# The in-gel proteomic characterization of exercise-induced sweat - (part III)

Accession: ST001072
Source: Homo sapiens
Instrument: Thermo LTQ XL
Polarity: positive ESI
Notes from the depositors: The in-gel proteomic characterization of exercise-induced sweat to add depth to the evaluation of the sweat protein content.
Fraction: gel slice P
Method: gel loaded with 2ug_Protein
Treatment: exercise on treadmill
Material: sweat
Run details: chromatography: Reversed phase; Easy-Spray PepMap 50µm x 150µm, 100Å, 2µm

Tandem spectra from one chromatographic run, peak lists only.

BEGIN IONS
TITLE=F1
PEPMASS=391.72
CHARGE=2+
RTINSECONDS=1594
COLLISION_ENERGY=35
129.03 98
130.03 49
147.14 80
162.13 20
195.05 29
218.10 37
289.37 61
290.17 47
324.27 50
343.39 999
346.03 128
362.15 113
371.06 29
372.08 29
373.11 95
374.01 217
382.86 55
459.38 53
466.27 29
494.27 82
537.42 23
565.32 110
566.41 27
588.45 121
589.44 27
608.36 52
636.38 279
637.39 74
654.45 86
655.62 23
685.49 659
686.50 192
END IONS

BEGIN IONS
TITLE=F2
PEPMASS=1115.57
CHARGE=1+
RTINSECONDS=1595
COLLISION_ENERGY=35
395.37 28
459.28 40
466.41 47
494.45 67
537.41 23
565.43 97
634.34 21
636.40 113
641.39 40
654.53 32
685.46 42
705.32 31
707.43 108
710.40 69
712.28 26
728.37 27
738.43 22
764.57 47
781.38 29
782.50 267
783.55 31
809.52 32
827.55 65
835.60 37
853.47 999
880.45 37
898.48 60
951.64 22
969.56 65
987.40 21
1097.70 68
END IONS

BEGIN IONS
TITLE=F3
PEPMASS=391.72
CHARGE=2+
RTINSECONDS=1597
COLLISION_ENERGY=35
129.08 101
130.03 58
147.14 104
162.10 28
195.04 47
218.18 52
289.33 61
290.09 65
324.20 76
343.27 999
343.94 252
346.11 169
348.07 28
362.05 179
371.07 55
372.18 54
373.10 153
374.05 328
381.95 39
382.86 73
459.37 81
466.32 28
494.28 112
537.42 34
539.43 26
565.41 141
566.40 36
588.45 150
589.47 40
608.42 58
636.35 356
637.47 92
654.50 135
655.58 27
685.45 909
686.45 247
END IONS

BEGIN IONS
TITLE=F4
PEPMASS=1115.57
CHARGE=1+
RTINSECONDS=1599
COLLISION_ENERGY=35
395.17 37
459.37 40
466.24 40
494.34 59
537.31 23
563.22 37
565.40 90
608.52 26
634.31 31
636.50 103
641.30 47
654.36 38
685.45 37
705.35 36
707.41 109
710.34 67
712.36 31
728.37 22
738.37 23
756.38 25
764.59 40
781.43 34
782.50 267
783.43 26
809.43 31
827.43 54
835.62 36
853.49 999
880.53 42
898.45 58
951.50 30
969.48 74
1097.53 69
END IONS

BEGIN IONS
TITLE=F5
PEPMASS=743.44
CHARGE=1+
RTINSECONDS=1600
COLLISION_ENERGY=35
254.19 51
255.23 250
270.18 27
272.26 130
320.05 214
322.15 22
326.29 33
337.12 158
341.32 46
355.30 48
368.38 56
383.36 22
385.33 70
408.40 25
409.31 26
426.25 41
427.25 33
436.18 182
444.29 21
454.27 121
472.29 69
571.50 58
654.39 50
664.44 61
681.46 55
699.47 525
701.01 24
707.58 47
708.50 47
713.53 117
723.19 24
724.86 154
725.52 999
726.51 152
END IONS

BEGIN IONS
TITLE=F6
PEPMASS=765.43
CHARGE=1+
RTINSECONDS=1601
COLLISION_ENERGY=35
260.08 461
261.17 271
314.14 101
315.14 101
359.33 173
360.25 194
372.25 122
373.21 852
389.27 194
393.38 741
407.16 145
427.17 180
443.22 184
461.36 103
470.45 173
471.23 474
472.23 173
488.32 182
491.34 96
492.34 351
503.35 137
506.34 999
520.33 604
573.75 87
574.36 379
591.42 296
601.43 172
602.34 321
619.33 710
636.39 158
728.91 87
730.46 310
743.50 87
746.48 246
747.32 430
748.33 252
END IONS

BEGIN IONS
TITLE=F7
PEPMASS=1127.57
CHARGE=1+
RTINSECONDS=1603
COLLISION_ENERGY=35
395.24 86
459.37 55
466.34 48
494.40 107
537.37 29
565.37 132
636.39 140
654.49 32
669.17 52
685.52 48
705.45 30
707.54 121
712.59 32
722.31 47
740.34 199
764.64 34
782.55 176
793.77 37
794.55 121
811.48 39
821.56 34
827.54 29
835.52 39
839.46 152
852.87 88
853.56 999
865.61 45
892.41 54
898.57 47
910.59 196
963.46 33
969.12 31
969.84 49
981.42 132
1108.85 34
1109.72 112
END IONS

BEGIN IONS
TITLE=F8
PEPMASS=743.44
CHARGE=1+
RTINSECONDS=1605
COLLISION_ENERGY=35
254.12 37
255.25 228
272.07 118
320.16 148
322.31 20
326.24 28
337.05 149
341.32 44
355.24 34
359.22 23
368.51 37
385.39 69
408.31 31
409.27 29
426.44 21
427.45 20
436.16 144
454.33 110
472.34 84
533.18 21
571.45 47
628.88 22
654.46 43
664.42 59
681.42 74
699.49 525
701.56 21
706.90 23
707.56 32
708.61 59
713.49 105
725.49 999
726.50 125
END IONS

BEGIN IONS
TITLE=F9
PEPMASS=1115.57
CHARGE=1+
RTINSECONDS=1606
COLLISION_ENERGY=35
324.28 27
395.27 52
459.24 44
466.40 34
494.35 95
537.40 24
565.37 132
634.44 30
636.48 120
641.40 46
654.49 35
685.47 45
705.35 31
707.52 115
710.35 65
712.47 22
728.39 22
764.57 50
781.36 43
782.51 267
783.42 41
809.24 39
827.49 72
835.58 44
852.74 114
853.53 999
870.38 23
880.50 34
898.49 52
951.39 42
969.57 83
1097.70 61
END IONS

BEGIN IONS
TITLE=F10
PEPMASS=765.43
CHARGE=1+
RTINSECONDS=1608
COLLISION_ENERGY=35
260.06 511
261.13 214
359.09 179
360.16 196
372.58 224
373.35 739
389.23 237
393.34 674
407.25 139
427.26 228
443.27 218
461.25 111
470.34 82
471.24 565
472.27 128
488.34 136
491.22 142
492.23 372
503.37 129
506.28 999
519.60 135
520.23 642
526.44 107
570.56 136
574.36 320
591.38 359
601.32 117
602.26 228
619.34 739
636.33 174
651.06 92
728.92 86
730.40 261
746.40 255
747.38 416
748.39 186
END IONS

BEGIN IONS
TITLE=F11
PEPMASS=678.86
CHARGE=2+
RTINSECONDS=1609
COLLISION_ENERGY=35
230.20 170
329.08 282
428.12 190
468.03 170
481.27 172
499.24 287
504.39 129
564.35 495
565.13 220
566.95 125
575.78 999
576.62 236
579.37 121
580.34 177
610.38 184
613.76 146
619.52 611
628.46 129
632.50 120
642.04 130
657.79 195
660.07 479
660.84 488
661.57 259
669.08 751
801.64 122
858.63 799
929.62 731
990.49 143
1028.63 577
1034.42 151
1035.71 571
1036.76 146
1097.60 138
1127.70 735
1210.71 140
END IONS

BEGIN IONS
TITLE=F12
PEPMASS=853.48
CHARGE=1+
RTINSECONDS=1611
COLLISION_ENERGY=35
298.29 43
324.24 220
353.35 36
367.42 35
388.19 51
395.26 220
459.42 122
466.40 241
493.77 45
494.38 241
537.34 260
539.32 40
547.36 81
564.82 62
565.49 634
588.53 54
608.49 177
618.39 99
636.42 777
662.41 43
678.62 47
679.57 230
685.37 326
689.50 44
706.91 118
707.58 999
725.37 120
739.01 34
755.11 83
764.53 33
782.44 147
808.83 69
817.13 44
833.37 38
834.49 213
835.52 480
END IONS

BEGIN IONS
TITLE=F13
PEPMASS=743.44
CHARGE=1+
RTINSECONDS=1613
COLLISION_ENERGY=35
252.21 26
254.08 51
255.19 243
272.16 170
320.17 250
323.17 27
326.17 35
336.46 27
337.15 133
341.20 48
355.19 49
359.16 27
368.37 57
385.36 47
408.33 40
426.26 35
434.32 26
436.24 229
454.21 131
472.32 81
571.50 50
629.23 25
654.62 51
664.58 68
681.54 63
682.64 27
697.32 29
699.51 582
701.57 46
707.41 104
708.50 69
713.43 112
724.91 312
725.63 999
726.50 166
733.60 24
END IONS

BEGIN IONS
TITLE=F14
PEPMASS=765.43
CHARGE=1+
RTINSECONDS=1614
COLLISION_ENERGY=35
260.05 582
261.11 197
315.20 110
359.14 137
360.24 224
371.60 116
373.12 908
389.27 196
393.29 777
407.25 118
427.23 213
443.07 210
470.41 157
471.26 599
472.40 126
488.35 268
491.14 188
492.22 309
503.29 121
506.34 999
520.19 722
526.16 122
570.43 130
574.39 410
591.36 481
601.38 187
602.42 375
619.35 762
636.45 174
650.82 95
728.92 136
730.54 247
745.35 117
746.65 246
747.49 492
748.47 227
END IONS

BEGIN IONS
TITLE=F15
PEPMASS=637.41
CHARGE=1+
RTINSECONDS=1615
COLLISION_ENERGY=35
223.07 110
251.14 650
276.26 51
288.30 94
324.18 158
332.30 971
350.22 535
370.34 65
375.32 48
387.30 72
395.39 86
402.06 58
435.41 83
463.33 470
466.32 103
481.44 69
494.24 214
495.31 62
500.62 49
537.29 60
559.44 68
565.49 80
577.39 263
585.49 51
588.64 48
601.89 146
602.56 310
603.51 122
607.15 49
608.45 203
609.39 83
618.45 293
619.42 563
620.49 999
627.43 91
628.15 114
END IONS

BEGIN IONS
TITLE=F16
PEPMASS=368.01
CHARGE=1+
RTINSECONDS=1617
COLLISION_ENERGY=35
200.07 62
208.13 28
213.13 26
223.23 43
231.90 85
234.05 103
250.03 33
251.14 291
253.10 32
264.99 778
266.06 999
269.02 30
270.22 42
271.20 67
275.30 44
291.93 25
296.04 42
304.10 25
306.26 38
309.06 26
321.10 27
322.16 58
323.43 121
324.20 852
325.24 180
327.02 75
331.97 59
339.23 56
340.22 35
348.49 50
349.13 272
350.15 513
351.25 199
353.31 34
358.96 886
359.86 32
END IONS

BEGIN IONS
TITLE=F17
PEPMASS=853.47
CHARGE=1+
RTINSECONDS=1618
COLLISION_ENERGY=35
324.15 188
353.29 45
388.28 61
395.19 180
448.11 47
459.25 126
466.41 190
494.26 189
537.38 176
539.43 36
547.31 58
564.72 106
565.40 466
588.37 44
591.37 40
608.55 182
617.96 49
618.73 40
636.43 686
662.43 37
678.98 60
679.58 121
685.48 244
689.51 39
707.54 999
725.47 65
755.15 62
782.62 87
789.21 37
808.65 75
809.69 38
816.57 45
817.37 55
833.87 45
834.84 265
835.58 297
END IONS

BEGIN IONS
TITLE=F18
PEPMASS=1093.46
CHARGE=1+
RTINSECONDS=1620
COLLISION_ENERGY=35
342.11 133
360.03 149
377.28 57
388.35 84
427.22 36
460.16 71
470.13 197
471.18 40
475.45 222
488.15 999
526.16 33
570.31 31
588.37 52
590.89 30
601.24 90
606.46 98
619.19 799
653.23 68
670.35 117
671.27 115
688.23 721
689.46 34
699.46 33
706.25 227
716.53 197
717.59 409
734.44 411
773.36 54
783.45 30
801.23 239
849.40 46
929.56 38
1049.64 47
1057.50 58
1075.55 582
1076.58 255
END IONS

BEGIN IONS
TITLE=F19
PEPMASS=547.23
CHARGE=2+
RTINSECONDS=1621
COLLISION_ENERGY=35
244.07 48
258.18 66
275.26 147
341.97 42
358.89 60
360.16 64
367.75 41
388.31 172
416.66 63
425.30 62
458.30 128
470.17 59
475.36 999
488.17 640
515.62 101
522.59 85
524.27 47
524.95 44
528.25 59
529.15 173
529.95 303
537.56 113
538.39 302
588.47 39
589.51 65
591.13 40
602.08 45
606.39 435
619.23 872
688.17 75
706.18 161
784.33 58
801.18 500
819.24 213
929.36 54
947.35 139
END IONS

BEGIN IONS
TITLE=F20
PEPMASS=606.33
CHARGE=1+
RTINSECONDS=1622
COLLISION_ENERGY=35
201.08 67
218.97 83
222.23 31
239.09 111
240.13 103
242.25 161
257.15 158
258.12 208
275.22 198
314.11 621
329.14 110
332.03 176
339.08 71
349.15 189
353.34 42
371.28 32
388.29 314
442.23 163
443.25 47
457.35 59
460.21 331
474.61 37
475.31 126
478.30 65
553.34 47
570.17 68
571.37 126
575.05 57
576.12 38
583.50 43
586.00 65
587.57 182
588.35 999
589.46 166
596.53 188
597.48 49
END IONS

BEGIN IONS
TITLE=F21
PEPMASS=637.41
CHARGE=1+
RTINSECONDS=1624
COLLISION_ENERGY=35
223.13 116
251.09 581
288.41 63
295.22 46
324.17 137
332.20 914
349.69 72
350.31 396
370.40 60
387.35 101
395.23 94
445.47 46
463.25 390
480.39 45
481.44 80
494.30 188
495.34 51
500.37 81
506.34 53
537.32 61
539.42 57
559.47 104
565.29 88
577.36 263
588.28 100
590.96 74
591.96 57
602.39 430
603.44 100
608.44 272
609.54 100
615.08 55
618.34 202
619.34 536
620.48 999
627.38 63
END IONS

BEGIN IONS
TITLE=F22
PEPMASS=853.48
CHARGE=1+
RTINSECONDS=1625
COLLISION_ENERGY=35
298.32 56
324.18 242
388.49 59
395.17 224
412.29 58
450.28 43
459.37 95
465.39 45
466.33 199
468.25 42
492.21 42
494.33 236
520.37 72
537.34 273
547.51 49
565.33 783
588.33 77
608.41 261
618.38 87
636.37 840
679.36 247
685.50 415
689.53 84
706.94 145
707.55 999
725.59 77
755.00 132
782.59 151
804.29 52
808.57 101
817.00 108
830.48 83
832.84 50
834.38 317
835.43 658
836.40 44
END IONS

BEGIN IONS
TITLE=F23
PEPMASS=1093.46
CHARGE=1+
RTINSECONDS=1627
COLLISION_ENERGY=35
342.17 101
359.46 36
360.15 158
377.13 85
388.32 94
427.13 33
457.37 33
460.21 70
470.14 197
471.14 36
475.45 253
487.58 112
488.18 999
526.13 36
588.38 54
601.22 107
606.37 101
619.25 928
653.19 53
670.24 108
671.23 130
688.20 839
689.37 44
706.26 279
716.48 208
717.56 436
734.50 440
773.33 51
783.23 49
801.23 262
849.55 51
929.42 46
1049.77 39
1057.48 52
1075.50 552
1076.55 301
END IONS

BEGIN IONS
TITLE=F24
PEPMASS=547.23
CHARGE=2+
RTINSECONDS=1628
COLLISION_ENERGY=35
243.99 47
258.13 74
275.16 142
358.79 49
359.96 74
367.73 46
388.40 119
425.23 70
458.36 123
470.02 46
475.36 999
488.16 505
500.50 71
506.44 46
513.63 48
515.43 107
516.17 119
522.56 153
524.57 115
525.29 46
528.44 123
529.17 221
529.99 376
531.52 55
537.69 243
538.47 340
606.52 426
618.60 77
619.28 704
688.40 63
706.22 144
734.55 50
784.21 48
801.18 490
819.16 212
947.29 119
END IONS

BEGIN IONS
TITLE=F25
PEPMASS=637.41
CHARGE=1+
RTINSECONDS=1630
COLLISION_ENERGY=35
223.19 88
251.17 587
276.12 61
288.25 60
295.27 66
324.25 98
331.66 64
332.27 789
350.26 519
370.28 77
375.27 60
387.35 65
395.23 57
402.07 74
408.21 61
435.34 93
463.30 290
480.32 84
483.58 55
494.30 135
500.55 60
559.50 83
565.33 86
576.79 56
577.47 216
591.51 68
601.78 84
602.55 424
603.57 145
608.32 142
609.29 78
618.58 298
619.49 602
620.41 999
627.61 137
628.51 65
END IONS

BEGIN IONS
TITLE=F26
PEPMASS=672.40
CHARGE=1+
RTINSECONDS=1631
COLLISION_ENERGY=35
212.12 27
255.23 286
270.16 52
272.22 116
288.20 30
355.26 34
365.39 65
368.39 35
383.14 41
385.33 47
454.26 52
472.36 39
501.49 33
543.35 70
557.83 42
573.95 30
580.37 30
593.43 72
610.24 63
611.54 29
612.74 42
619.47 52
626.21 67
626.83 34
628.49 999
635.17 36
636.13 48
637.20 101
641.89 54
642.57 63
652.02 58
653.67 155
654.52 446
655.52 162
662.88 109
663.87 28
END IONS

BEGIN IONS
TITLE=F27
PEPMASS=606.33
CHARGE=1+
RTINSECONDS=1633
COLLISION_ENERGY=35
219.00 68
239.23 78
240.26 90
242.05 133
257.22 145
258.13 182
275.15 178
314.18 443
329.31 119
332.27 85
339.13 54
349.16 159
353.26 60
388.31 247
442.24 94
460.33 237
475.42 94
477.92 55
492.04 59
553.30 56
559.95 53
562.51 51
570.23 109
571.42 110
574.81 66
575.99 58
584.54 53
586.00 125
587.45 204
588.35 999
589.38 269
590.36 69
594.86 67
595.93 78
596.72 293
597.55 155
END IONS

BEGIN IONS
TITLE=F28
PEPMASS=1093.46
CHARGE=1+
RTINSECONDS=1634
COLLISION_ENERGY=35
342.05 90
359.51 28
360.18 117
377.04 58
388.40 62
427.28 41
460.14 61
470.13 171
475.48 150
488.10 999
525.17 28
526.13 30
588.36 48
601.19 84
606.41 93
619.24 793
653.24 56
670.27 90
671.23 127
688.14 794
689.30 42
698.55 30
699.52 32
706.33 210
716.45 175
717.53 395
734.49 364
773.36 48
783.39 38
801.29 202
849.64 36
929.38 37
1049.61 54
1057.50 59
1075.54 499
1076.58 290
END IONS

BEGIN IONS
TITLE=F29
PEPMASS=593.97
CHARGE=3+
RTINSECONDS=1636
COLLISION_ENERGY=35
418.09 118
434.45 93
448.62 87
468.31 348
469.37 65
492.33 94
502.14 83
549.55 367
558.15 56
571.46 95
572.37 64
576.29 273
581.98 70
582.58 422
584.51 99
585.31 77
647.96 630
648.59 347
665.55 224
666.51 65
688.19 337
696.80 101
705.69 999
706.58 73
744.44 108
745.18 174
761.08 61
770.22 748
780.51 85
783.46 67
808.67 237
809.48 81
817.87 65
867.51 282
868.53 89
896.50 75
END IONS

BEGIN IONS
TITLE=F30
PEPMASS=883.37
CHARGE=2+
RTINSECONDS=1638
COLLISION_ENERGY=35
319.23 157
466.41 100
523.41 189
580.39 272
637.42 943
638.40 219
708.48 274
714.09 125
723.12 338
749.27 231
757.35 190
765.47 999
766.61 964
836.40 167
865.44 471
866.17 435
912.65 512
913.61 197
965.55 121
983.30 207
999.61 232
1000.61 116
1056.56 263
1057.57 121
1111.35 284
1112.56 99
1113.64 301
1114.62 159
1129.52 162
1170.60 330
1171.68 101
1227.76 279
1228.81 153
1284.80 463
1285.80 185
1429.79 127
END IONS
